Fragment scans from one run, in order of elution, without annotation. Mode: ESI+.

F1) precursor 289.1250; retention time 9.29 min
171.0311; 176
184.9097; 197
230.1358; 183
241.9181; 133
242.8445; 178
242.9226; 133
272.1494; 209
287.1198; 243
289.1216; 999

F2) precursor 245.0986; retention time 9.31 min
90.9797; 999
176.0551; 709
228.0545; 459

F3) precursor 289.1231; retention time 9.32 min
101.0627; 495
154.9935; 999
184.8852; 831
241.9115; 476
242.8541; 532
244.8604; 579
258.2177; 495

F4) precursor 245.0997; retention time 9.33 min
107.9694; 890
124.0875; 465
204.1262; 999
227.0335; 652

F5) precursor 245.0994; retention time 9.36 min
107.9788; 143
124.0857; 342
158.9641; 135
161.1282; 177
176.0986; 159
189.1371; 96
245.1002; 999

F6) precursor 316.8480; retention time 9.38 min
80.9503; 101
80.9863; 191
82.9420; 187
158.9621; 130
215.9965; 187
218.1701; 139
243.1317; 133
295.0458; 109
315.1728; 999

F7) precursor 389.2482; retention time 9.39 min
80.9483; 217
187.0922; 152
197.1149; 297
296.3293; 109
320.8697; 241
322.8685; 125
323.0464; 140
323.8281; 256
338.8738; 186
345.7671; 224
348.3009; 152
360.8678; 270
387.2325; 367
387.2693; 704
389.2481; 999

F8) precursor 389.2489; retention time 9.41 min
82.9475; 79
166.0950; 126
254.9867; 107
270.1396; 93
321.8620; 107
323.1221; 70
387.2350; 355
387.2750; 109
389.2520; 999

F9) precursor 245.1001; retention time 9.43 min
122.0912; 291
158.9652; 387
176.9302; 357
184.8898; 556
188.1281; 56
202.1309; 505
245.1028; 999

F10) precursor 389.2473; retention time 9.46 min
150.9881; 173
161.9947; 36
218.9198; 132
240.9163; 106
316.8721; 142
322.8597; 130
387.2324; 126
387.2622; 258
389.2489; 999

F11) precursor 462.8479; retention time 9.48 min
90.9810; 55
158.9590; 217
226.9215; 217
226.9500; 999
293.9632; 136
294.9453; 646
316.8534; 180
326.8862; 249
347.0224; 272
362.1093; 194
393.3130; 133
398.9093; 162
400.8809; 235
461.2824; 330

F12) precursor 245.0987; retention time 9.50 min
107.9659; 116
124.0834; 152
205.0908; 148
245.0984; 999

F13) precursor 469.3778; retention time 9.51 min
132.9816; 143
184.8853; 152
226.9484; 36
238.1874; 98
240.9153; 152
257.9118; 169
273.9377; 165
287.1695; 111
302.0026; 165
322.8596; 103
330.8443; 101
332.8599; 131
380.8387; 23
410.9966; 96
423.7928; 60
440.8024; 210
467.3609; 124
469.3744; 999

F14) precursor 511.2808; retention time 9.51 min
142.9382; 999
160.9519; 361
174.0148; 210
175.1407; 135
305.1607; 133
322.9614; 66
341.0841; 129
360.8539; 152
376.2814; 141
378.8408; 168
382.8330; 112
420.6850; 52
443.1227; 129
465.1896; 93
469.3736; 96
508.9630; 83
511.2788; 301

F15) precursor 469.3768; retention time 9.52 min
134.0181; 228
158.9180; 164
162.0529; 150
162.9912; 157
262.9015; 27
268.0532; 145
284.8481; 93
287.1713; 57
304.9723; 95
330.8505; 89
400.8054; 78
403.0786; 103
403.2719; 146
424.7937; 134
425.8167; 91
440.8074; 111
467.3701; 80
469.3793; 999

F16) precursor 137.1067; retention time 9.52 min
123.0753; 999

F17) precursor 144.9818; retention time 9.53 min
103.9559; 394
121.9663; 860
144.9811; 999

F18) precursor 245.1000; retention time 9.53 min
124.0857; 96
243.0885; 85
245.1017; 999

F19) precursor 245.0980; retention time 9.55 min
107.9631; 85
124.0860; 147
158.9612; 177
198.0258; 150
204.1146; 120
245.0997; 999

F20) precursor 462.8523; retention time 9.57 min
158.9698; 322
183.2088; 165
209.9129; 263
226.9493; 999
228.9488; 238
240.9197; 207
294.9466; 269
296.8698; 288
300.1224; 90
324.8759; 201
326.9409; 120
344.8017; 185
394.1545; 145
395.3326; 90
446.9738; 255
447.9865; 160
461.0093; 260
461.2676; 162

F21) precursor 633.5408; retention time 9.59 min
90.9823; 132
341.9331; 72
390.8572; 57
392.8581; 63
418.8080; 68
430.8518; 59
430.9104; 105
465.3528; 80
505.3277; 56
510.9842; 73
524.7816; 60
540.7945; 58
542.9504; 55
570.2885; 55
573.5392; 82
576.3707; 60
588.4424; 93
633.5369; 999

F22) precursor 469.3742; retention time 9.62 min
87.0424; 162
182.8927; 124
219.0950; 106
222.9030; 107
262.8601; 94
278.1097; 79
278.8943; 109
280.9051; 36
282.9807; 21
287.1698; 490
330.8496; 20
362.8304; 109
422.8130; 114
467.1765; 157
467.7586; 145
469.3810; 999

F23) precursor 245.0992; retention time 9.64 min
124.0881; 117
158.9640; 129
219.1225; 143
245.1024; 999

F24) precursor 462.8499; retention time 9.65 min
158.9628; 999
184.9733; 246
190.9023; 296
222.9055; 214
226.9487; 839
256.9584; 250
260.1297; 360
294.9323; 507
325.0110; 289
392.1021; 285
393.2975; 339
446.4370; 146
461.2552; 178

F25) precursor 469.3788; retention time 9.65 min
184.8991; 122
218.9304; 121
231.1315; 23
265.9539; 93
287.8586; 27
362.8297; 102
366.8714; 71
400.7863; 23
422.8084; 95
423.1402; 105
423.7877; 60
424.7950; 60
451.1513; 63
464.8812; 26
469.3773; 999

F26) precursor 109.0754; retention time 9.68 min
108.0825; 81
109.0781; 999
109.0997; 320

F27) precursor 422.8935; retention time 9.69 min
216.9174; 232
216.9335; 236
218.9156; 311
222.9039; 854
224.9105; 205
226.9965; 425
227.9607; 362
240.9149; 999
242.9143; 315
253.1364; 295
308.9097; 201
326.9152; 299
340.1554; 252
342.8347; 358
348.9115; 397
355.0240; 291
358.8548; 165
376.8988; 291

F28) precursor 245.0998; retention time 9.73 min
124.0800; 119
136.0718; 45
226.2472; 129
245.0977; 999

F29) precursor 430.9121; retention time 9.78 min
158.0167; 112
158.9654; 269
199.0406; 100
226.9503; 999
240.9160; 135
324.8817; 62
347.2585; 101
365.1720; 74
386.8799; 84
415.2526; 77
428.9843; 104
429.1786; 76
429.2411; 125
429.3226; 146

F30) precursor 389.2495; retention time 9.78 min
80.9480; 390
89.0647; 390
133.0865; 211
170.0312; 479
202.8971; 287
223.0728; 443
316.9081; 58
320.8619; 296
323.1638; 372
342.8719; 125
347.1738; 331
372.2253; 179
387.2458; 322
389.2497; 999

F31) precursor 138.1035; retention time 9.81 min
122.0630; 348
138.1028; 999

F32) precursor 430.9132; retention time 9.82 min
158.9664; 192
161.1163; 67
176.0670; 83
226.9499; 999
280.9194; 83
294.8800; 87
294.9364; 121
301.8896; 126
311.0075; 70
322.8598; 223
362.9276; 101
362.9650; 81
372.9556; 96
384.8524; 71
429.1227; 50
429.2495; 253
429.2816; 101
429.3131; 139

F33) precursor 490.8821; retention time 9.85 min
158.9632; 283
216.9200; 364
222.9058; 999
240.9153; 470
242.9201; 257
280.9066; 341
308.9178; 250
320.8680; 264
330.0266; 264
348.8968; 503
355.9201; 213
358.8412; 239
376.8954; 345
377.8966; 253
400.8381; 349
446.7778; 411
475.3943; 261
489.3011; 636

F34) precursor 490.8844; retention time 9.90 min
216.9263; 586
226.9476; 336
229.0362; 224
237.2305; 178
240.9181; 999
244.8934; 283
255.2354; 189
308.9103; 206
312.8849; 181
320.8486; 201
331.8862; 224
338.8697; 240
348.9026; 217
376.8990; 461
378.8624; 178
398.8800; 387
400.8435; 484
489.3104; 255

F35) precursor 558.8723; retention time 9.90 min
222.9059; 512
226.9250; 354
280.9167; 566
312.8973; 610
330.8866; 999
340.3193; 463
355.9663; 389
394.8635; 413
406.0024; 340
416.9944; 404
420.8667; 492
433.0589; 418
445.7893; 359
468.8235; 620
469.8842; 409
496.8484; 344
512.8508; 344
530.3212; 409

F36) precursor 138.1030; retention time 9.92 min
137.0714; 337
137.1084; 528
138.1038; 999

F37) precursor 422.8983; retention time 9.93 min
216.9210; 214
218.9301; 147
222.9078; 664
240.9172; 999
242.9156; 158
244.8941; 420
267.0335; 149
280.9141; 152
283.1259; 204
308.9026; 443
309.9038; 188
310.9087; 195
348.9043; 227
352.8960; 147
353.8951; 147
358.8400; 179
360.8512; 478
376.8973; 448

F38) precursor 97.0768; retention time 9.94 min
81.0468; 109
97.0758; 999

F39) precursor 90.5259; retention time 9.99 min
79.0174; 320
88.0236; 999

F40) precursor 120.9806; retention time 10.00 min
84.9595; 999
102.9698; 478
120.9809; 460

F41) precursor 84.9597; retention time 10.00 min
84.9601; 999
84.9910; 46

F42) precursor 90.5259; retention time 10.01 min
79.0185; 252
79.0354; 41
88.0229; 999

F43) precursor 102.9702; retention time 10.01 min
79.0178; 111
84.9599; 999
85.9638; 44
88.0237; 216
97.0285; 249
100.0300; 61
102.9707; 581

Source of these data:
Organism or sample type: Homo sapiens
Mass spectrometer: maXis
Extract: ethanol-water 1:1
Material: facial skin swab
Method: C18 reverse phase, ESI positive, maXis
Clinical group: healthy
Study: Shiseido skin samples
Tags: skin, beauty products
